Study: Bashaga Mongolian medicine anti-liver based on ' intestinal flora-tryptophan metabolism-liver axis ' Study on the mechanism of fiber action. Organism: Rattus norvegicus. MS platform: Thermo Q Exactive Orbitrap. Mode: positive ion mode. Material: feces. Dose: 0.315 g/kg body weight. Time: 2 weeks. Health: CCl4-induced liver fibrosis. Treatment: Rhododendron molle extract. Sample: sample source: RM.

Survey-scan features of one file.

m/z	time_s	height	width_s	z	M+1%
367.2818	626	2.3e6	6	-	-
112.5200	626	1.4e6	36	-	-
367.1889	626	1.1e6	9	-	-
158.9861	626	1.0e6	51	-	-
165.9829	626	9.6e5	77	-	-
479.2769	626	9.3e5	13	-	-
283.2631	626	8.7e5	9	-	-
114.0168	626	6.7e5	32	-	-
205.1224	626	6.6e5	6	-	-
446.2641	626	5.8e5	23	-	-
702.2124	626	2.6e5	11	-	-
584.5609	626	2.3e5	17	-	-
443.1830	626	2.0e5	11	-	-
461.2875	626	1.9e5	26	-	-
349.2941	626	1.9e5	11	-	-
415.3567	628	2.5e6	23	1	27
397.3827	628	1.8e6	36	-	-
100.5104	628	1.5e6	36	-	-
453.3341	628	1.3e6	13	1	37
132.0352	628	9.8e5	32	-	-
340.2847	628	9.6e5	11	-	-
324.2895	628	8.9e5	9	-	-
121.0235	628	6.6e5	47	-	-
152.9949	628	6.3e5	43	-	-
155.9935	628	4.8e5	43	-	-
140.9854	628	4.0e5	60	-	-
402.3000	628	3.9e5	11	-	-
167.9862	628	2.5e5	19	-	-
109.5156	628	2.4e5	11	-	-
101.5092	628	2.2e5	23	-	-
380.3157	631	2.3e6	8	-	-
358.2736	631	2.1e6	6	-	-
143.9809	631	1.5e6	47	-	-
350.2898	631	1.4e6	11	-	-
355.2453	631	1.2e6	11	-	-
411.3259	631	9.4e5	17	1	25
383.3671	631	8.0e5	21	1	41
693.3809	631	7.6e5	6	-	-
333.2632	631	6.5e5	8	-	-
273.2575	631	5.9e5	8	-	-
504.3771	631	4.9e5	11	-	-
165.9909	631	4.7e5	38	-	-
188.9786	631	3.1e5	58	-	-
143.9589	631	2.7e5	26	-	-
547.2719	631	2.1e5	34	-	-
248.1491	631	1.9e5	28	-	-
156.9907	633	2.4e6	51	-	-
110.5221	633	2.2e6	34	-	-
465.3340	633	2.1e6	11	1	26
451.3180	633	2.1e6	11	1	28
109.0227	633	1.7e6	64	-	-
329.2473	633	1.4e6	8	-	-
395.3308	633	8.9e5	11	-	-
368.3156	633	6.3e5	17	-	-
130.1639	633	5.3e5	19	-	-
130.5334	633	4.9e5	66	-	-
483.3443	633	4.5e5	13	-	-
149.0962	633	3.4e5	13	-	-
517.3502	633	3.0e5	26	-	-
403.2456	633	2.9e5	47	-	-
228.0074	633	2.8e5	58	-	-
401.3775	633	2.7e5	13	-	-
100.0115	633	2.2e5	23	-	-
166.9908	633	2.0e5	65	-	-
421.7943	633	2.0e5	21	-	-
113.0170	635	2.2e6	49	-	-
183.0099	635	2.2e6	64	-	-
203.1430	635	2.2e6	8	-	-
443.3518	635	1.7e6	11	1	32
520.4082	635	1.5e6	6	-	-
591.3647	635	9.6e5	6	-	-
140.9956	635	8.7e5	64	-	-
470.3346	635	8.5e5	13	-	-
201.9757	635	7.6e5	64	-	-
115.9644	635	6.6e5	49	-	-
367.2994	635	5.7e5	11	-	-
178.9907	635	3.8e5	56	-	-
142.9912	635	3.7e5	38	-	-
446.7658	635	3.1e5	34	-	-
198.0172	635	2.5e5	23	-	-
113.5187	635	2.4e5	23	-	-
528.3180	635	1.8e5	17	-	-
390.2999	637	2.1e6	9	-	-
429.3362	637	2.0e6	15	1	32
120.0258	637	1.6e6	47	-	-
417.2995	637	1.5e6	8	-	-
440.2890	637	1.5e6	8	-	-
223.9883	637	1.2e6	90	-	-
109.5220	637	1.1e6	49	-	-
471.3444	637	1.0e6	11	1	27
177.1637	637	9.6e5	11	-	-
431.3522	637	7.3e5	15	-	-
639.5164	637	6.7e5	15	-	-
377.3418	637	6.5e5	13	-	-
339.2313	637	3.6e5	11	-	-
203.9711	637	3.5e5	34	-	-
172.9564	637	3.4e5	39	-	-
371.3580	637	3.3e5	26	-	-
183.9887	637	2.4e5	23	-	-
627.4223	637	2.4e5	32	-	-
